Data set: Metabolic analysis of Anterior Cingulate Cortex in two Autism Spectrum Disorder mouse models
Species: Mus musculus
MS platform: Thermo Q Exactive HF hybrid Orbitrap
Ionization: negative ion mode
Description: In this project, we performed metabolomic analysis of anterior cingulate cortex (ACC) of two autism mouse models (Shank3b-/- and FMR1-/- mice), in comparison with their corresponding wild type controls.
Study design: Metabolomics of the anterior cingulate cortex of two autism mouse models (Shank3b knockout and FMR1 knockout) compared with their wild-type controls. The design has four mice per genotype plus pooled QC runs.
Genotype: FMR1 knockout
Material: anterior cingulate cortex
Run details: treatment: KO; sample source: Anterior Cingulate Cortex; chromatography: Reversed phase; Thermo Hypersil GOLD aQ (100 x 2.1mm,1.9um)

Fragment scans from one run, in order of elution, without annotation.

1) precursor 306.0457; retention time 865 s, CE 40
61.9562 [15]
108.9167 [16]
131.0136 [22]
161.9453 [21]
174.0247 [98]
175.0208 [79]
262.0378 [20]
288.0357 [100]
302.2729 [24]
302.3070 [25]
306.0461 [31]

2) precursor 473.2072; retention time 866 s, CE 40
61.9435 [37]
168.9636 [60]
177.2151 [42]
210.9745 [54]
228.9296 [100]
228.9838 [68]
284.9361 [49]
423.1183 [52]
441.1239 [65]

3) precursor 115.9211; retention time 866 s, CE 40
99.9261 [39]
100.9263 [1]
115.9210 [100]

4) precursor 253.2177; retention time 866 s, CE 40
116.9291 [1]
253.2180 [100]

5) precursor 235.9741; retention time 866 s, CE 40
59.0140 [100]
60.0172 [2]
78.9592 [2]
191.9848 [7]
208.9507 [3]
235.9738 [5]

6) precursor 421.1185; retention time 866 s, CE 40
99.9262 [10]
177.9033 [6]
233.9122 [16]
234.9198 [12]
235.8913 [5]
236.8624 [13]
236.8992 [5]
237.8702 [23]
238.8789 [4]
246.9200 [5]
251.9228 [30]
261.9449 [11]
406.0933 [10]
421.1185 [100]

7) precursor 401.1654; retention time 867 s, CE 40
103.9821 [2]
115.9210 [3]
154.9478 [83]
155.9476 [31]
156.9440 [100]
172.9582 [6]
174.9558 [7]
302.2810 [5]
343.1416 [2]
365.1497 [3]
383.1586 [8]
385.1411 [3]
398.9385 [2]
401.1693 [23]

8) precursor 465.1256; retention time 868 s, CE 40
59.0142 [10]
99.9261 [8]
116.9289 [76]
142.9248 [7]
233.9127 [14]
234.9200 [9]
236.8611 [8]
237.8705 [8]
251.9227 [27]
261.9441 [9]
302.3013 [7]
406.0974 [8]
421.1185 [58]
465.1256 [100]

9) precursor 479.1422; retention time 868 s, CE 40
78.9590 [43]
115.9205 [17]
116.9290 [87]
129.9047 [17]
208.9915 [15]
234.9872 [33]
252.9995 [18]
253.2181 [100]
254.2207 [99]
302.2924 [23]
343.1447 [18]
421.1151 [29]
435.1310 [43]
479.1386 [95]

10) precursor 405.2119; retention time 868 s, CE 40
169.1450 [21]
207.0395 [27]
302.2739 [34]
302.3075 [40]
381.7012 [23]
391.1958 [38]
405.2111 [100]

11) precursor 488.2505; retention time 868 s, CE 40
99.9263 [34]
115.9216 [19]
116.9287 [33]
130.0175 [65]
131.0142 [51]
180.9427 [23]
302.2806 [31]
357.2271 [42]
488.2484 [100]

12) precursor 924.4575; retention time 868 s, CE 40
70.9454 [22]
283.3189 [25]
302.2876 [68]
327.2363 [28]
457.2558 [22]
524.2822 [100]
541.6132 [22]
668.1855 [26]

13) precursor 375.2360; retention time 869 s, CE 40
55.0822 [9]
99.9256 [14]
110.9540 [11]
129.0217 [9]
130.0180 [11]
131.0140 [100]
305.0471 [10]
331.7406 [10]
333.9283 [11]
345.1517 [29]

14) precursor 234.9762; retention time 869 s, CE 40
59.0140 [100]
106.9286 [1]
148.9391 [3]
190.9864 [2]
191.9839 [1]
207.9533 [4]
234.9765 [4]

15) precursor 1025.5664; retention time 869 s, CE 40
78.9593 [38]
140.0115 [8]
152.9960 [6]
196.0387 [18]
196.1804 [6]
205.1329 [6]
283.2418 [8]
302.2952 [21]
303.2334 [41]
327.2334 [29]
500.2789 [74]
524.2789 [100]
570.9429 [7]
904.3877 [8]

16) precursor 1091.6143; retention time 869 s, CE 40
78.9592 [24]
153.0863 [5]
196.0389 [10]
283.2432 [7]
294.8644 [5]
302.2844 [9]
327.2322 [27]
515.5351 [6]
524.2792 [100]

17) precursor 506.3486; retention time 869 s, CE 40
178.0698 [32]
302.2665 [35]
302.3084 [100]
429.8411 [32]

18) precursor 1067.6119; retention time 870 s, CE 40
78.9593 [31]
140.0122 [8]
196.0394 [8]
211.2081 [6]
214.0500 [8]
272.0115 [6]
302.2949 [18]
303.2331 [48]
327.2339 [10]
500.2784 [100]
524.2806 [47]
542.5621 [6]
1021.2378 [7]

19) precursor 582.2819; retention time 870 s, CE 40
59.0243 [33]
62.0538 [29]
78.9594 [100]
252.7341 [39]
302.2990 [61]
303.2327 [87]
303.3217 [31]
500.2774 [91]
563.6695 [36]

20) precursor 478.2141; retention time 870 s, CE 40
78.9591 [13]
233.9908 [28]
253.2179 [93]
444.4111 [11]
478.2136 [100]

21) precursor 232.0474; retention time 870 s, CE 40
59.0139 [17]
142.9255 [15]
143.9253 [29]
180.1631 [10]
192.2053 [10]
232.0470 [100]

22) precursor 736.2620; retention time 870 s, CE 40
56.9347 [21]
78.9593 [100]
580.2196 [32]
736.2620 [35]

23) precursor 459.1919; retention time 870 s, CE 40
150.9655 [9]
152.9950 [12]
154.9479 [100]
214.9146 [14]
267.2350 [9]
346.1320 [9]
366.3643 [8]
399.1704 [28]
421.2299 [10]
441.1273 [10]

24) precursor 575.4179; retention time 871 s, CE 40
253.2180 [100]
321.1944 [1]

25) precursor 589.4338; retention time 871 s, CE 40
152.9966 [9]
175.0969 [6]
253.2184 [100]
260.0356 [6]
302.3062 [20]
331.6846 [8]
338.1232 [7]
550.9595 [7]
563.2543 [9]
589.4416 [9]

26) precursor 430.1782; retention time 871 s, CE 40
59.0140 [77]
116.9290 [40]
122.1560 [10]
141.9283 [16]
142.9247 [12]
153.0296 [12]
159.9395 [14]
160.9361 [24]
168.1901 [12]
253.2173 [97]
302.2701 [12]
302.3047 [27]
330.8294 [12]
430.1798 [100]

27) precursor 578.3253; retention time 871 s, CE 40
78.9593 [44]
128.0359 [84]
143.0467 [73]
194.8494 [41]
253.2176 [75]
254.2224 [100]
255.2277 [37]
261.1190 [36]
272.0900 [40]
279.2330 [94]
484.5369 [38]
504.3090 [41]
528.3079 [70]
578.3292 [62]

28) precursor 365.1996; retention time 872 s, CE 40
74.0627 [5]
87.8623 [5]
102.1024 [6]
120.9774 [100]
136.0890 [5]
138.9881 [20]
172.9421 [5]
302.3077 [17]
365.2013 [22]

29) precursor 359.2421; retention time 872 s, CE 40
64.0881 [35]
64.9244 [26]
105.0175 [100]
110.9778 [29]
253.2176 [59]
302.2842 [53]

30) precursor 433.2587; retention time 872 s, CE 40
58.0346 [22]
78.9592 [63]
152.9962 [100]
183.1201 [18]
283.2421 [26]
302.2864 [29]
327.2331 [46]

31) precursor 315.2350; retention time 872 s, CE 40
63.2069 [78]
276.2562 [90]
302.2903 [100]
315.2311 [97]

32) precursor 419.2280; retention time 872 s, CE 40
101.0660 [10]
152.9166 [11]
175.0210 [15]
249.9265 [11]
302.2831 [35]
337.2050 [19]
405.2126 [100]
419.2244 [58]

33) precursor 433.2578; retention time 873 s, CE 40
78.9594 [46]
105.0178 [47]
152.9959 [89]
283.2444 [75]
302.2898 [38]
327.2345 [100]
328.2333 [21]

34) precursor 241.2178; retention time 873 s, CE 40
241.1405 [1]
241.2178 [100]
241.2643 [1]
241.2783 [1]

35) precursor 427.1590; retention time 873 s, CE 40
99.9261 [97]
100.9338 [9]
115.9211 [100]
116.9289 [47]
154.9477 [4]
168.9634 [23]
182.9792 [46]
239.0030 [3]
302.2881 [7]
363.1479 [4]
395.1743 [9]
409.1460 [5]
411.1687 [3]
423.1274 [5]

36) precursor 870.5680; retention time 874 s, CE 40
78.9592 [24]
152.9965 [6]
224.0695 [9]
229.1975 [4]
242.0819 [3]
259.2423 [3]
283.2440 [24]
302.2935 [4]
303.2339 [58]
327.2337 [72]
528.3104 [100]
657.7070 [3]
813.3670 [3]

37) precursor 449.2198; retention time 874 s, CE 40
83.6653 [8]
110.9588 [8]
197.6968 [9]
302.2949 [46]
449.2197 [100]

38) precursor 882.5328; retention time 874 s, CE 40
183.0128 [25]
192.8658 [3]
291.2816 [3]
302.2909 [11]
316.0173 [3]
339.2006 [100]
593.5983 [3]
643.1191 [3]
716.4125 [3]
814.8806 [3]

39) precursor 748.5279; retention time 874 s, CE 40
52.9313 [15]
59.0140 [20]
69.8833 [17]
78.9592 [51]
207.1525 [15]
255.2347 [29]
281.2491 [55]
283.2413 [31]
327.2328 [100]
328.2383 [37]
748.5253 [68]

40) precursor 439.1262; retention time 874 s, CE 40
99.9261 [93]
115.9212 [5]
116.9288 [2]
183.0126 [9]
218.9756 [14]
282.9380 [3]
302.3100 [2]
303.2339 [7]
309.1504 [2]
339.2003 [5]
353.1834 [2]
375.1642 [38]
418.7538 [1]
439.1259 [100]

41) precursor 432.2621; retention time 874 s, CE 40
59.0139 [19]
104.0209 [52]
283.2443 [38]
302.2710 [15]
302.3073 [21]
327.2334 [100]
371.9524 [10]

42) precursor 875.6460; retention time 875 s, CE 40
62.9416 [4]
86.0387 [3]
229.1964 [6]
283.2439 [38]
302.2924 [12]
327.2332 [100]
415.9434 [4]
567.7940 [4]
600.1838 [5]
815.8356 [4]

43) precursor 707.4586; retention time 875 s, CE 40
60.0715 [15]
70.9472 [13]
134.9927 [94]
153.0033 [24]
253.1565 [14]
283.2457 [26]
302.2862 [18]
327.2339 [97]
365.2021 [46]
379.2151 [100]

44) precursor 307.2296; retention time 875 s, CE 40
96.9605 [26]
118.9683 [7]
175.0216 [12]
220.8290 [7]
307.2285 [100]

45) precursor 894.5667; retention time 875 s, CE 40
70.9819 [16]
78.9593 [31]
134.1766 [17]
162.1654 [19]
302.2751 [38]
302.3161 [25]
327.2338 [100]
369.1302 [18]
419.7017 [18]
552.3101 [97]
650.6062 [19]
664.6969 [19]

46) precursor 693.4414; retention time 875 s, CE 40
59.0140 [5]
67.0032 [2]
119.9809 [5]
120.9774 [46]
138.9881 [12]
283.2437 [21]
302.2828 [4]
327.2334 [46]
347.1913 [4]
364.2023 [5]
365.2003 [100]
547.2740 [3]

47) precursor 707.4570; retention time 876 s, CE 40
78.9593 [11]
134.9930 [78]
135.0027 [12]
153.0036 [24]
283.2440 [44]
302.3031 [46]
327.2338 [100]
365.2003 [44]
379.2157 [69]
533.7295 [12]
657.2524 [13]

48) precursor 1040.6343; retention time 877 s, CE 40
169.1246 [8]
188.0650 [8]
641.6982 [9]
1040.6382 [100]

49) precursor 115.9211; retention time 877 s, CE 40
99.9261 [39]
100.9263 [1]
115.9210 [100]

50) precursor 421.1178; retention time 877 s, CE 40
99.9264 [10]
177.9034 [6]
233.9116 [17]
234.9194 [11]
235.8914 [4]
236.8626 [11]
236.8990 [5]
237.8707 [19]
237.9077 [3]
251.9231 [23]
261.9436 [11]
403.1129 [5]
406.0941 [6]
421.1186 [100]

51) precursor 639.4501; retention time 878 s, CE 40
59.0139 [3]
88.9845 [1]
143.9776 [1]
259.2441 [6]
302.3009 [2]
303.2334 [100]
303.2632 [2]
303.2735 [3]
303.3205 [1]
363.1497 [7]
395.1757 [22]
554.9991 [1]
634.5361 [1]

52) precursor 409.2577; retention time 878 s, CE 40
59.0141 [29]
78.9593 [20]
104.0213 [4]
105.0177 [34]
152.9962 [36]
259.2437 [6]
283.2451 [6]
302.2897 [9]
303.2336 [100]
304.2368 [10]
309.1351 [3]
327.2331 [15]
337.2181 [4]
339.1125 [3]

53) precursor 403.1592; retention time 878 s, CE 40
99.9261 [100]
100.9341 [3]
115.9211 [50]
116.9290 [64]
127.9577 [2]
252.0106 [1]
253.0181 [4]
266.0271 [2]
292.0422 [1]
321.1945 [1]
323.0967 [1]
385.1489 [4]
399.1273 [4]
403.1592 [40]

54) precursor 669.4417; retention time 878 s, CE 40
59.0140 [2]
117.8347 [2]
119.9809 [4]
120.9774 [44]
138.9880 [11]
141.8406 [2]
231.8721 [2]
302.2839 [3]
303.2333 [49]
347.1874 [3]
356.1782 [2]
364.2034 [6]
365.2000 [100]
365.2520 [5]

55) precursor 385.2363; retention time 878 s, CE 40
59.0140 [28]
131.0831 [1]
205.1967 [2]
259.2438 [7]
303.1489 [1]
303.2334 [100]
303.3406 [1]
304.2370 [1]
385.2375 [24]

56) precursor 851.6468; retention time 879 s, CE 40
59.0141 [4]
99.8836 [2]
145.9008 [2]
259.2445 [7]
303.1920 [2]
303.2333 [100]
303.2733 [2]
303.3216 [2]
419.7951 [2]
430.7633 [2]
485.2857 [2]
607.3705 [2]
669.7677 [2]
780.1929 [2]

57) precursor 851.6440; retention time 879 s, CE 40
59.0139 [3]
73.0725 [1]
99.1267 [1]
116.9285 [2]
147.1756 [1]
188.8712 [1]
248.1494 [1]
259.2430 [6]
302.2732 [3]
302.3120 [3]
303.1917 [3]
303.2333 [100]
303.2734 [3]
607.3665 [2]

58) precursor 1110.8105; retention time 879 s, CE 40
78.9593 [7]
88.0623 [3]
205.1956 [1]
224.0696 [1]
259.2446 [5]
281.2495 [22]
281.2823 [2]
303.1929 [3]
303.2043 [2]
303.2334 [100]
329.2482 [2]
506.3271 [4]
792.5558 [53]
994.0743 [1]

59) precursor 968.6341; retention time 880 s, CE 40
111.8864 [2]
126.9390 [2]
202.7884 [1]
242.1496 [2]
248.9282 [1]
302.2711 [2]
302.3045 [3]
303.2329 [18]
304.2369 [3]
317.0238 [2]
510.5694 [2]
548.6618 [2]
746.9626 [2]
968.6353 [100]

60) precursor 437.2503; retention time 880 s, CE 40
59.0138 [7]
132.0134 [11]
133.0097 [65]
152.9973 [2]
178.9739 [2]
205.1972 [2]
259.2429 [6]
302.2821 [3]
303.2333 [100]
304.2370 [16]
423.2234 [2]

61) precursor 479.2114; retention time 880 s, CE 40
59.0140 [34]
115.9213 [6]
116.9289 [22]
175.0231 [11]
234.9878 [19]
237.8698 [4]
251.9231 [6]
253.0004 [5]
282.2537 [10]
302.2852 [5]
303.2332 [52]
421.1209 [16]
435.2005 [4]
479.2077 [100]

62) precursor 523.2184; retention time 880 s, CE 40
55.9344 [5]
78.9594 [12]
131.0141 [19]
152.9963 [37]
278.9955 [15]
294.3427 [5]
391.1981 [32]
392.1952 [9]
409.2097 [26]
409.2638 [5]
410.2124 [6]
436.2557 [10]
505.2090 [100]
523.2150 [12]

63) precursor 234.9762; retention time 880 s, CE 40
59.0140 [100]
90.9335 [1]
103.0017 [2]
106.9288 [1]
148.9393 [4]
190.9868 [2]
207.9525 [5]
234.9766 [3]

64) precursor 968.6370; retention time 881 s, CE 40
240.0991 [3]
280.2456 [3]
302.2885 [10]
303.2357 [17]
304.2409 [4]
681.2647 [4]
968.6345 [100]

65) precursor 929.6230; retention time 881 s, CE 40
91.9628 [3]
150.0325 [3]
202.9595 [3]
210.9564 [6]
302.2864 [16]
303.2328 [17]
329.0417 [4]
363.1501 [32]
365.1284 [6]
381.1601 [100]
381.2163 [4]
416.1993 [3]
625.3823 [87]
776.4291 [3]

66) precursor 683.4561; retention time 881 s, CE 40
62.9662 [11]
78.9592 [11]
134.9932 [79]
153.0039 [28]
233.0711 [10]
302.2777 [31]
303.2344 [100]
339.1943 [9]
344.6586 [10]
365.2003 [41]
379.2161 [97]
487.0556 [9]

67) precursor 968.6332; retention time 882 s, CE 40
73.0735 [7]
234.9299 [8]
235.8660 [7]
303.2328 [14]
304.2343 [8]
968.6352 [100]

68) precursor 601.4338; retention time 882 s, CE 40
279.2336 [100]

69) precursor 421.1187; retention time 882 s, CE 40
99.9262 [10]
177.9031 [6]
233.9113 [16]
234.9203 [12]
235.8910 [6]
236.8620 [11]
236.8983 [5]
237.8702 [21]
251.9226 [27]
261.9435 [11]
275.9603 [4]
403.1081 [4]
406.0931 [8]
421.1184 [100]

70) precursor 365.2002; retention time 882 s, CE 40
119.9814 [5]
120.9773 [100]
138.9884 [18]
302.2888 [7]
365.1993 [23]

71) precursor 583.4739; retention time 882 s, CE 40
85.9087 [75]
102.9610 [68]
115.0404 [87]
118.0411 [80]
144.0289 [69]
234.2905 [77]
302.2818 [100]

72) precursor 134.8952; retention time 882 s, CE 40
99.9260 [7]
101.0485 [1]
117.9199 [1]
120.9777 [4]
134.8950 [100]

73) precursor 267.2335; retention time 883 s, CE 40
66.8079 [1]
267.2337 [100]

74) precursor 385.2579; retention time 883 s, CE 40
59.0140 [67]
105.0175 [55]
259.2404 [9]
261.7597 [7]
268.0670 [6]
279.2343 [33]
303.2332 [100]
325.1922 [8]

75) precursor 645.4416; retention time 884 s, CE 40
120.9776 [50]
139.9028 [20]
178.0374 [17]
307.9914 [18]
330.2787 [18]
365.1989 [100]

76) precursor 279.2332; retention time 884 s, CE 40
59.0140 [1]
279.2338 [100]

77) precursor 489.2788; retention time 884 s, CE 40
115.9210 [1]
267.0797 [8]
283.1113 [100]
283.1879 [1]
300.0774 [5]

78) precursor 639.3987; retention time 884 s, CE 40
59.0140 [4]
78.9594 [21]
101.0247 [12]
115.0401 [4]
224.9708 [5]
302.2721 [6]
302.3083 [6]
303.2306 [7]
363.1501 [36]
379.1422 [4]
381.1591 [4]
395.1756 [100]
579.2033 [23]
639.4020 [31]

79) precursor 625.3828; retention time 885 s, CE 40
154.9470 [1]
210.9563 [6]
212.9355 [2]
302.2905 [3]
303.2346 [8]
363.1500 [31]
365.1277 [8]
381.1027 [2]
381.1603 [100]
381.2187 [3]
591.3477 [1]
593.5482 [2]
609.3450 [2]
625.3821 [22]

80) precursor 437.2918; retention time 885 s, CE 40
59.0139 [100]
78.9591 [69]
152.9962 [76]
154.9997 [25]
170.2226 [21]
260.2332 [21]
302.3085 [30]
423.2216 [25]

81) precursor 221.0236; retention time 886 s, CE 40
87.0068 [4]
89.0024 [9]
136.0531 [2]
147.0677 [2]
221.0239 [100]

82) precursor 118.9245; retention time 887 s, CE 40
88.0126 [1]
99.9259 [2]
101.9243 [6]
118.9247 [100]

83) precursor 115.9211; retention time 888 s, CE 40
99.9261 [40]
100.9262 [1]
115.9210 [100]

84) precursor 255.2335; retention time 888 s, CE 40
63.8077 [1]
255.2335 [100]

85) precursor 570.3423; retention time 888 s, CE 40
78.9594 [82]
91.9237 [15]
95.0551 [13]
152.9961 [100]
167.7952 [13]
238.2218 [13]
255.2329 [68]
302.3042 [28]
409.2361 [71]
483.2486 [18]

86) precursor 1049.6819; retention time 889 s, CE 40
78.9594 [13]
129.8993 [1]
152.9969 [3]
168.0426 [2]
215.1654 [1]
224.0689 [6]
255.2336 [80]
302.2994 [2]
335.8503 [1]
480.2296 [2]
480.3104 [100]
480.3683 [2]
554.3451 [5]
926.5858 [1]

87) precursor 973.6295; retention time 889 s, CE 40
73.0732 [3]
78.8704 [3]
78.9593 [16]
119.8943 [3]
132.1106 [3]
140.0123 [6]
214.0505 [4]
281.2494 [89]
302.2856 [8]
478.2947 [100]
847.6828 [4]

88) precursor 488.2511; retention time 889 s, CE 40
101.1295 [13]
130.0175 [64]
131.0138 [51]
160.1221 [17]
326.1164 [14]
356.2306 [16]
357.2286 [23]
423.2341 [17]
444.2395 [14]
488.2487 [100]

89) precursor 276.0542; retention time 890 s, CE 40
73.0732 [20]
130.0178 [100]
131.0140 [88]
144.0334 [40]
145.0298 [40]
232.0460 [31]
233.0401 [26]
276.0551 [49]

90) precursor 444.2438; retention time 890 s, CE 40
100.0972 [5]
116.9292 [5]
302.3115 [5]
444.2441 [100]

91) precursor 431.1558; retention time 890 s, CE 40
59.0139 [68]
78.9591 [30]
101.1406 [7]
116.9287 [52]
142.9250 [33]
143.0528 [8]
152.9966 [33]
160.9358 [50]
216.7922 [8]
255.2345 [100]
331.2672 [7]
343.1389 [9]
387.1469 [12]
404.1720 [11]
